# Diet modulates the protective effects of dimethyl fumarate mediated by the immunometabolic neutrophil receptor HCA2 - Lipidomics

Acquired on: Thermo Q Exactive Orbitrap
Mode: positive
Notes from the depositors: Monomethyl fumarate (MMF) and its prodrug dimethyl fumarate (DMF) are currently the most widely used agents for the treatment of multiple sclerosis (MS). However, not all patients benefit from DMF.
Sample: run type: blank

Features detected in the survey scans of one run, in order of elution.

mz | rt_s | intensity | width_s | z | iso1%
1131.766 | 1722 | 2.3e4 | 73 | - | -
919.816 | 1722 | 2.2e4 | 12 | - | -
832.873 | 1722 | 2.1e4 | 24 | - | -
829.083 | 1724 | 2.2e4 | 57 | - | -
886.852 | 1726 | 3.2e4 | 348 | - | -
1084.790 | 1726 | 2.4e4 | 19 | - | -
641.838 | 1726 | 2.2e4 | 22 | - | -
1087.018 | 1726 | 2.1e4 | 18 | - | -
745.860 | 1728 | 2.2e4 | 19 | - | -
913.828 | 1729 | 2.3e4 | 37 | - | -
371.316 | 1730 | 2.3e4 | 7 | - | -
595.584 | 1730 | 2.1e4 | 69 | - | -
1145.782 | 1732 | 2.1e4 | 22 | - | -
546.832 | 1733 | 2.5e4 | 16 | - | -
591.590 | 1733 | 2.3e4 | 105 | - | -
540.448 | 1733 | 2.2e4 | 14 | - | -
614.820 | 1733 | 2.2e4 | 39 | - | -
610.622 | 1733 | 2.1e4 | 50 | - | -
994.816 | 1735 | 2.9e4 | 197 | - | -
982.787 | 1735 | 2.2e4 | 30 | - | -
910.897 | 1736 | 2.2e4 | 19 | - | -
690.881 | 1736 | 2.1e4 | 8 | - | -
722.505 | 1736 | 2.1e4 | 43 | - | -
1183.766 | 1737 | 2.5e4 | 22 | - | -
1034.770 | 1737 | 2.2e4 | 7 | - | -
764.809 | 1737 | 2.2e4 | 34 | - | -
1199.758 | 1737 | 2.1e4 | 25 | - | -
816.842 | 1737 | 2.1e4 | 12 | - | -
966.830 | 1739 | 2.5e4 | 15 | - | -
915.830 | 1739 | 2.3e4 | 14 | - | -
1332.754 | 1739 | 2.3e4 | 17 | - | -
1016.802 | 1740 | 2.6e4 | 54 | - | -
1221.992 | 1740 | 2.4e4 | 11 | - | -
557.807 | 1740 | 2.2e4 | 35 | - | -
1236.738 | 1741 | 2.6e4 | 45 | - | -
970.766 | 1741 | 2.3e4 | 68 | - | -
594.572 | 1741 | 2.3e4 | 17 | - | -
483.459 | 1741 | 2.2e4 | 31 | - | -
917.807 | 1743 | 2.1e4 | 10 | - | -
1038.754 | 1744 | 2.4e4 | 64 | - | -
790.852 | 1744 | 2.4e4 | 19 | - | -
507.926 | 1744 | 2.1e4 | 21 | - | -
901.809 | 1747 | 2.9e4 | 73 | - | -
948.816 | 1747 | 2.5e4 | 19 | - | -
611.185 | 1747 | 2.1e4 | 9 | - | -
846.814 | 1748 | 2.4e4 | 104 | - | -
983.818 | 1748 | 2.3e4 | 25 | - | -
677.663 | 1748 | 2.2e4 | 26 | - | -
641.838 | 1748 | 2.1e4 | 39 | - | -
301.141 | 1748 | 2.1e4 | 11 | - | -
675.879 | 1750 | 2.3e4 | 102 | - | -
930.777 | 1750 | 2.1e4 | 30 | - | -
1131.768 | 1750 | 2.1e4 | 12 | - | -
551.547 | 1750 | 2.1e4 | 30 | - | -
1034.770 | 1750 | 2.1e4 | 15 | - | -
1128.794 | 1751 | 5.0e4 | 457 | - | -
979.806 | 1751 | 2.6e4 | 19 | - | -
824.769 | 1751 | 2.4e4 | 50 | - | -
706.934 | 1751 | 2.1e4 | 12 | - | -
750.876 | 1752 | 3.4e4 | 427 | - | -
858.839 | 1752 | 2.4e4 | 97 | - | -
614.484 | 1752 | 2.1e4 | 106 | - | -
1221.992 | 1752 | 2.1e4 | 49 | - | -
566.540 | 1754 | 2.1e4 | 31 | - | -
481.889 | 1755 | 3.3e4 | 232 | - | -
721.651 | 1755 | 2.7e4 | 434 | - | -
1220.825 | 1756 | 2.5e4 | 14 | - | -
713.847 | 1756 | 2.4e4 | 83 | - | -
897.070 | 1758 | 3.1e4 | 192 | - | -
802.867 | 1758 | 2.2e4 | 28 | - | -
1030.818 | 1759 | 2.4e4 | 49 | - | -
1184.760 | 1759 | 2.3e4 | 25 | - | -
537.952 | 1759 | 2.1e4 | 31 | - | -
394.347 | 1760 | 2.1e4 | 101 | - | -
810.754 | 1760 | 2.1e4 | 11 | - | -
1115.780 | 1762 | 2.1e4 | 19 | - | -
301.141 | 1763 | 2.4e4 | 17 | - | -
913.830 | 1764 | 2.3e4 | 15 | - | -
477.859 | 1766 | 2.1e4 | 23 | - | -
509.957 | 1767 | 2.3e4 | 38 | - | -
510.923 | 1769 | 2.4e4 | 76 | - | -
966.830 | 1769 | 2.2e4 | 18 | - | -
469.329 | 1770 | 2.4e4 | 30 | - | -
1193.788 | 1770 | 2.4e4 | 18 | - | -
727.863 | 1770 | 2.2e4 | 54 | - | -
981.775 | 1771 | 2.2e4 | 10 | 1 | 94
1236.737 | 1771 | 2.1e4 | 19 | - | -
924.830 | 1773 | 7.6e4 | 876 | - | -
919.815 | 1773 | 2.2e4 | 22 | - | -
883.054 | 1774 | 3.0e4 | 333 | - | -
854.856 | 1775 | 3.0e4 | 9 | - | -
1034.769 | 1775 | 2.3e4 | 20 | - | -
881.834 | 1777 | 2.5e4 | 46 | - | -
900.785 | 1777 | 2.4e4 | 18 | - | -
1155.809 | 1778 | 2.3e4 | 12 | - | -
539.522 | 1779 | 3.2e4 | 829 | - | -
832.797 | 1781 | 2.4e4 | 11 | - | -
1210.791 | 1783 | 2.1e4 | 7 | - | -
371.315 | 1785 | 2.3e4 | 109 | - | -
760.222 | 1786 | 2.3e4 | 162 | - | -
933.793 | 1786 | 2.3e4 | 28 | - | -
436.898 | 1786 | 2.2e4 | 16 | - | -
850.786 | 1788 | 2.2e4 | 48 | - | -
706.726 | 1788 | 2.2e4 | 27 | - | -
340.158 | 1788 | 2.1e4 | 44 | - | -
481.853 | 1789 | 2.6e4 | 83 | - | -
1209.783 | 1790 | 2.1e4 | 53 | - | -
1020.797 | 1792 | 2.6e4 | 69 | - | -
513.843 | 1792 | 2.1e4 | 13 | - | -
612.880 | 1793 | 2.3e4 | 7 | - | -
534.543 | 1793 | 2.3e4 | 24 | - | -
1193.790 | 1793 | 2.3e4 | 12 | - | -
1052.768 | 1796 | 2.2e4 | 18 | - | -
990.827 | 1797 | 2.2e4 | 19 | - | -
709.873 | 1797 | 2.2e4 | 43 | - | -
1104.745 | 1797 | 2.2e4 | 70 | - | -
922.840 | 1798 | 2.3e4 | 23 | - | -
743.866 | 1800 | 3.1e4 | 86 | - | -
582.497 | 1800 | 2.3e4 | 44 | - | -
1252.746 | 1800 | 2.2e4 | 15 | - | -
607.510 | 1800 | 2.1e4 | 25 | - | -
715.676 | 1800 | 2.1e4 | 23 | - | -
840.835 | 1800 | 2.1e4 | 9 | - | -
510.478 | 1801 | 2.7e4 | 168 | - | -
747.886 | 1802 | 2.5e4 | 47 | - | -
638.560 | 1802 | 2.4e4 | 438 | - | -
1071.834 | 1802 | 2.3e4 | 55 | - | -
1236.735 | 1802 | 2.2e4 | 53 | - | -
722.864 | 1802 | 2.2e4 | 17 | - | -
682.887 | 1804 | 2.9e4 | 122 | - | -
1050.775 | 1804 | 2.4e4 | 12 | - | -
1038.755 | 1804 | 2.2e4 | 47 | - | -
884.825 | 1805 | 2.3e4 | 43 | - | -
829.083 | 1805 | 2.3e4 | 36 | - | -
424.363 | 1805 | 2.2e4 | 83 | - | -
828.893 | 1805 | 2.1e4 | 46 | - | -
1155.810 | 1806 | 2.7e4 | 17 | - | -
1172.732 | 1806 | 2.2e4 | 35 | - | -
632.585 | 1806 | 2.1e4 | 24 | - | -
1016.800 | 1806 | 2.1e4 | 5 | - | -
966.831 | 1808 | 3.1e4 | 35 | - | -
827.710 | 1808 | 2.6e4 | 72 | - | -
1220.825 | 1808 | 2.3e4 | 54 | - | -
873.838 | 1809 | 2.1e4 | 23 | - | -
677.663 | 1809 | 2.1e4 | 24 | - | -
1125.809 | 1812 | 3.2e4 | 301 | - | -
1318.739 | 1812 | 3.1e4 | 55 | - | -
915.827 | 1812 | 2.7e4 | 25 | - | -
1118.764 | 1812 | 2.3e4 | 24 | - | -
1034.818 | 1812 | 2.2e4 | 15 | - | -
1131.767 | 1813 | 2.4e4 | 27 | - | -
982.786 | 1813 | 2.2e4 | 28 | - | -
628.375 | 1813 | 2.2e4 | 25 | - | -
811.854 | 1813 | 2.1e4 | 14 | - | -
509.957 | 1814 | 2.3e4 | 60 | - | -
1019.030 | 1816 | 2.5e4 | 82 | - | -
854.855 | 1816 | 2.3e4 | 29 | - | -
591.590 | 1816 | 2.3e4 | 74 | - | -
1221.992 | 1816 | 2.3e4 | 73 | - | -
816.841 | 1816 | 2.2e4 | 18 | - | -
910.897 | 1816 | 2.1e4 | 36 | - | -
979.807 | 1817 | 2.2e4 | 15 | - | -
579.578 | 1817 | 2.1e4 | 71 | - | -
832.797 | 1818 | 2.5e4 | 64 | - | -
829.856 | 1818 | 2.5e4 | 44 | - | -
764.809 | 1818 | 2.4e4 | 62 | - | -
907.832 | 1818 | 2.3e4 | 17 | - | -
504.885 | 1821 | 2.3e4 | 28 | - | -
1100.759 | 1822 | 5.1e4 | 344 | - | -
1155.811 | 1822 | 2.4e4 | 9 | - | -
845.848 | 1822 | 2.2e4 | 8 | - | -
1101.033 | 1822 | 2.1e4 | 12 | - | -
414.270 | 1823 | 4.0e4 | 852 | - | -
900.796 | 1825 | 2.4e4 | 16 | - | -
993.816 | 1825 | 2.2e4 | 10 | - | -
970.766 | 1826 | 2.8e4 | 71 | - | -
1396.754 | 1828 | 2.4e4 | 51 | - | -
595.584 | 1828 | 2.3e4 | 16 | - | -
507.926 | 1829 | 2.5e4 | 83 | - | -
913.826 | 1829 | 2.1e4 | 20 | - | -
1016.803 | 1829 | 2.1e4 | 27 | - | -
1048.785 | 1832 | 3.9e4 | 384 | - | -
1036.759 | 1832 | 3.2e4 | 112 | - | -
1038.754 | 1832 | 2.2e4 | 51 | - | -
483.459 | 1832 | 2.1e4 | 28 | - | -
1077.797 | 1834 | 2.1e4 | 11 | - | -
632.585 | 1834 | 2.1e4 | 19 | - | -
499.904 | 1836 | 2.8e4 | 100 | - | -
1332.754 | 1836 | 2.6e4 | 16 | - | -
1193.787 | 1836 | 2.5e4 | 35 | - | -
760.221 | 1836 | 2.3e4 | 53 | - | -
491.874 | 1836 | 2.1e4 | 15 | - | -
919.815 | 1836 | 2.1e4 | 39 | - | -
846.812 | 1836 | 2.1e4 | 16 | - | -
1152.837 | 1837 | 3.6e4 | 313 | - | -
1125.809 | 1837 | 2.7e4 | 16 | - | -
745.859 | 1837 | 2.5e4 | 16 | - | -
1043.805 | 1837 | 2.4e4 | 39 | - | -
600.468 | 1837 | 2.2e4 | 59 | - | -
802.827 | 1837 | 2.2e4 | 12 | - | -
750.874 | 1840 | 4.0e4 | 108 | - | -
845.805 | 1840 | 2.6e4 | 99 | - | -
900.790 | 1841 | 3.0e4 | 67 | - | -
867.877 | 1841 | 2.8e4 | 68 | - | -
947.829 | 1841 | 2.2e4 | 5 | - | -
1071.833 | 1842 | 2.3e4 | 54 | - | -
816.840 | 1845 | 2.3e4 | 15 | - | -
1020.797 | 1845 | 2.3e4 | 23 | - | -
811.853 | 1845 | 2.3e4 | 20 | - | -
882.761 | 1846 | 2.1e4 | 10 | - | -
472.902 | 1846 | 2.1e4 | 28 | - | -
859.817 | 1848 | 2.7e4 | 101 | - | -
789.750 | 1848 | 2.6e4 | 230 | - | -
1130.789 | 1848 | 2.3e4 | 40 | - | -
935.862 | 1851 | 3.2e4 | 9 | - | -
483.478 | 1851 | 2.3e4 | 49 | - | -
818.862 | 1852 | 3.5e4 | 556 | - | -
1125.795 | 1852 | 3.0e4 | 12 | - | -
1193.789 | 1852 | 2.7e4 | 24 | - | -
1104.745 | 1852 | 2.4e4 | 23 | - | -
1314.751 | 1852 | 2.3e4 | 79 | - | -
571.822 | 1852 | 2.2e4 | 49 | - | -
1421.979 | 1852 | 2.2e4 | 45 | - | -
901.806 | 1852 | 2.1e4 | 17 | - | -
589.536 | 1852 | 2.1e4 | 8 | - | -
557.807 | 1853 | 2.9e4 | 109 | - | -
431.918 | 1853 | 2.4e4 | 455 | - | -
577.593 | 1853 | 2.1e4 | 42 | - | -
858.838 | 1854 | 2.7e4 | 35 | - | -
1139.817 | 1854 | 2.2e4 | 15 | - | -
1131.765 | 1854 | 2.1e4 | 5 | - | -
1277.769 | 1856 | 2.1e4 | 21 | - | -
1264.766 | 1857 | 3.3e4 | 200 | - | -
595.584 | 1858 | 2.2e4 | 22 | - | -
806.840 | 1860 | 2.6e4 | 13 | - | -
1049.766 | 1860 | 2.3e4 | 32 | - | -
1210.791 | 1860 | 2.1e4 | 7 | - | -
802.827 | 1861 | 2.4e4 | 9 | - | -
911.816 | 1861 | 2.1e4 | 9 | - | -
1186.749 | 1862 | 2.2e4 | 14 | - | -
538.508 | 1864 | 2.2e4 | 66 | - | -
743.866 | 1865 | 2.4e4 | 35 | - | -
685.204 | 1866 | 3.6e4 | 875 | - | -
909.784 | 1866 | 2.6e4 | 48 | - | -
1036.760 | 1866 | 2.4e4 | 34 | - | -
954.837 | 1868 | 3.4e4 | 72 | - | -
1342.781 | 1869 | 2.9e4 | 48 | - | -
854.853 | 1869 | 2.5e4 | 11 | - | -
981.777 | 1869 | 2.2e4 | 9 | 1 | 90
1184.759 | 1869 | 2.1e4 | 22 | - | -
540.447 | 1869 | 2.1e4 | 22 | - | -
1195.765 | 1871 | 2.1e4 | 10 | - | -
1034.770 | 1872 | 2.3e4 | 110 | - | -
1098.805 | 1872 | 2.2e4 | 18 | - | -
1061.803 | 1872 | 2.1e4 | 11 | - | -
1142.806 | 1874 | 2.6e4 | 203 | - | -
643.528 | 1874 | 2.1e4 | 34 | - | -
696.822 | 1874 | 2.1e4 | 22 | - | -
1003.846 | 1875 | 2.7e4 | 39 | - | -
1020.796 | 1875 | 2.1e4 | 19 | - | -
935.862 | 1877 | 2.7e4 | 50 | - | -
340.157 | 1877 | 2.4e4 | 8 | - | -
1332.753 | 1877 | 2.2e4 | 8 | - | -
1139.820 | 1879 | 2.4e4 | 8 | - | -
1318.738 | 1879 | 2.4e4 | 60 | - | -
760.905 | 1879 | 2.2e4 | 58 | - | -
939.759 | 1879 | 2.2e4 | 25 | - | -
623.636 | 1879 | 2.1e4 | 9 | - | -
1236.736 | 1879 | 2.1e4 | 20 | - | -
1130.786 | 1880 | 2.2e4 | 11 | - | -
614.484 | 1880 | 2.1e4 | 43 | - | -
466.451 | 1881 | 5.9e4 | 771 | - | -
301.141 | 1881 | 2.2e4 | 107 | - | -
829.856 | 1881 | 2.1e4 | 25 | - | -
850.787 | 1881 | 2.1e4 | 36 | - | -
907.833 | 1883 | 2.4e4 | 58 | - | -
481.853 | 1884 | 3.4e4 | 105 | - | -
513.843 | 1884 | 2.5e4 | 33 | - | -
930.777 | 1885 | 2.9e4 | 33 | - | -
774.797 | 1885 | 2.1e4 | 30 | - | -
923.766 | 1887 | 3.7e4 | 818 | - | -
935.733 | 1887 | 3.0e4 | 653 | 1 | 54
979.803 | 1887 | 2.8e4 | 12 | - | -
815.067 | 1887 | 2.3e4 | 20 | - | -
494.502 | 1888 | 2.6e4 | 53 | - | -
1314.750 | 1888 | 2.4e4 | 43 | - | -
1220.821 | 1889 | 2.8e4 | 16 | - | -
1221.991 | 1889 | 2.6e4 | 44 | - | -
709.872 | 1889 | 2.6e4 | 7 | - | -
1168.747 | 1891 | 3.6e4 | 274 | - | -
1342.786 | 1891 | 3.2e4 | 34 | - | -
1186.748 | 1891 | 2.7e4 | 12 | - | -
1030.819 | 1891 | 2.4e4 | 115 | - | -
922.839 | 1891 | 2.4e4 | 15 | - | -
886.849 | 1892 | 3.1e4 | 153 | - | -
1130.787 | 1892 | 2.1e4 | 7 | - | -
1062.802 | 1894 | 2.9e4 | 122 | - | -
1077.795 | 1894 | 2.5e4 | 24 | - | -
472.902 | 1894 | 2.4e4 | 47 | - | -
816.840 | 1894 | 2.1e4 | 17 | - | -
884.825 | 1895 | 2.5e4 | 15 | - | -
523.517 | 1895 | 2.4e4 | 23 | - | -
589.535 | 1895 | 2.4e4 | 36 | - | -
357.147 | 1895 | 2.4e4 | 210 | - | -
525.470 | 1895 | 2.3e4 | 103 | - | -
748.854 | 1895 | 2.2e4 | 8 | - | -
509.957 | 1895 | 2.2e4 | 83 | - | -
622.565 | 1896 | 6.5e4 | 675 | - | -
507.926 | 1896 | 2.7e4 | 19 | - | -
878.816 | 1898 | 2.3e4 | 13 | - | -
1101.033 | 1899 | 2.3e4 | 13 | - | -
1071.834 | 1899 | 2.2e4 | 14 | - | -
493.910 | 1899 | 2.1e4 | 8 | - | -
483.459 | 1899 | 2.1e4 | 40 | - | -
1073.810 | 1900 | 5.0e4 | 157 | - | -
743.866 | 1900 | 3.0e4 | 71 | - | -
909.783 | 1900 | 3.0e4 | 159 | - | -
1142.805 | 1900 | 2.5e4 | 45 | - | -
1131.769 | 1900 | 2.5e4 | 12 | - | -
1036.760 | 1900 | 2.4e4 | 24 | - | -
747.886 | 1900 | 2.4e4 | 92 | - | -
1019.030 | 1901 | 2.4e4 | 18 | - | -
339.345 | 1901 | 2.2e4 | 9 | - | -
600.468 | 1901 | 2.1e4 | 24 | - | -
561.504 | 1903 | 2.3e4 | 55 | - | -
1087.825 | 1904 | 3.0e4 | 215 | - | -
815.066 | 1904 | 2.6e4 | 169 | - | -
693.107 | 1904 | 2.2e4 | 44 | - | -
1111.783 | 1904 | 2.1e4 | 35 | - | -
566.540 | 1904 | 2.1e4 | 13 | - | -
699.831 | 1906 | 2.6e4 | 13 | - | -
1049.765 | 1906 | 2.3e4 | 24 | - | -
881.835 | 1906 | 2.2e4 | 12 | - | -
1043.805 | 1907 | 2.7e4 | 49 | - | -
675.878 | 1907 | 2.5e4 | 27 | - | -
1127.781 | 1908 | 3.1e4 | 534 | - | -
900.800 | 1908 | 2.7e4 | 33 | - | -
1332.750 | 1908 | 2.1e4 | 24 | - | -
911.812 | 1909 | 2.2e4 | 6 | - | -
829.083 | 1909 | 2.1e4 | 80 | - | -
760.221 | 1911 | 2.6e4 | 20 | - | -
1321.985 | 1911 | 2.4e4 | 71 | - | -
641.838 | 1911 | 2.2e4 | 47 | - | -
431.917 | 1911 | 2.2e4 | 60 | - | -
777.860 | 1911 | 2.2e4 | 11 | - | -
858.838 | 1912 | 2.3e4 | 63 | - | -
970.765 | 1913 | 2.5e4 | 43 | - | -
1087.017 | 1913 | 2.1e4 | 12 | - | -
483.478 | 1913 | 2.1e4 | 45 | - | -
927.803 | 1915 | 3.1e4 | 295 | - | -
1104.747 | 1915 | 2.2e4 | 50 | - | -
512.894 | 1915 | 2.1e4 | 19 | - | -
884.826 | 1916 | 2.1e4 | 12 | - | -
659.875 | 1916 | 2.1e4 | 8 | - | -
507.926 | 1918 | 2.8e4 | 42 | - | -
508.866 | 1918 | 2.5e4 | 40 | - | -
394.347 | 1918 | 2.3e4 | 29 | - | -
591.887 | 1918 | 2.1e4 | 24 | - | -
545.869 | 1919 | 2.5e4 | 41 | - | -
571.822 | 1919 | 2.3e4 | 45 | - | -
727.862 | 1919 | 2.3e4 | 47 | - | -
581.885 | 1919 | 2.1e4 | 9 | - | -
1396.754 | 1920 | 2.2e4 | 16 | - | -
1328.770 | 1921 | 4.1e4 | 12 | - | -
832.797 | 1921 | 2.3e4 | 21 | - | -
910.896 | 1921 | 2.3e4 | 33 | - | -
1020.797 | 1921 | 2.3e4 | 35 | - | -
954.837 | 1923 | 2.9e4 | 58 | - | -
867.876 | 1923 | 2.8e4 | 118 | - | -
911.813 | 1923 | 2.8e4 | 19 | - | -
965.057 | 1923 | 2.7e4 | 238 | - | -
1421.980 | 1923 | 2.1e4 | 12 | - | -
995.791 | 1924 | 3.0e4 | 208 | - | -
1209.784 | 1924 | 2.6e4 | 98 | - | -
504.885 | 1926 | 2.5e4 | 33 | - | -
385.178 | 1926 | 2.2e4 | 25 | - | -
422.882 | 1926 | 2.2e4 | 20 | - | -
709.873 | 1926 | 2.1e4 | 28 | - | -
1220.824 | 1927 | 2.6e4 | 59 | - | -
952.812 | 1927 | 2.5e4 | 67 | - | -
576.523 | 1927 | 2.3e4 | 242 | - | -
595.584 | 1927 | 2.2e4 | 25 | - | -
1277.769 | 1927 | 2.2e4 | 17 | - | -
760.906 | 1927 | 2.1e4 | 28 | - | -
747.886 | 1927 | 2.1e4 | 56 | - | -
675.878 | 1927 | 2.1e4 | 8 | - | -
954.752 | 1928 | 2.2e4 | 20 | - | -
638.560 | 1930 | 2.3e4 | 66 | - | -
708.511 | 1930 | 2.3e4 | 61 | - | -
508.866 | 1930 | 2.1e4 | 23 | - | -
1036.760 | 1931 | 2.8e4 | 12 | - | -
896.881 | 1931 | 2.1e4 | 25 | - | -
980.799 | 1932 | 4.2e4 | 875 | - | -
1062.801 | 1932 | 3.3e4 | 86 | - | -
901.808 | 1934 | 2.6e4 | 36 | - | -
1184.759 | 1935 | 2.9e4 | 20 | - | -
907.833 | 1935 | 2.4e4 | 7 | - | -
1342.782 | 1935 | 2.4e4 | 48 | - | -
1127.779 | 1936 | 2.9e4 | 54 | - | -
791.827 | 1938 | 2.7e4 | 35 | - | -
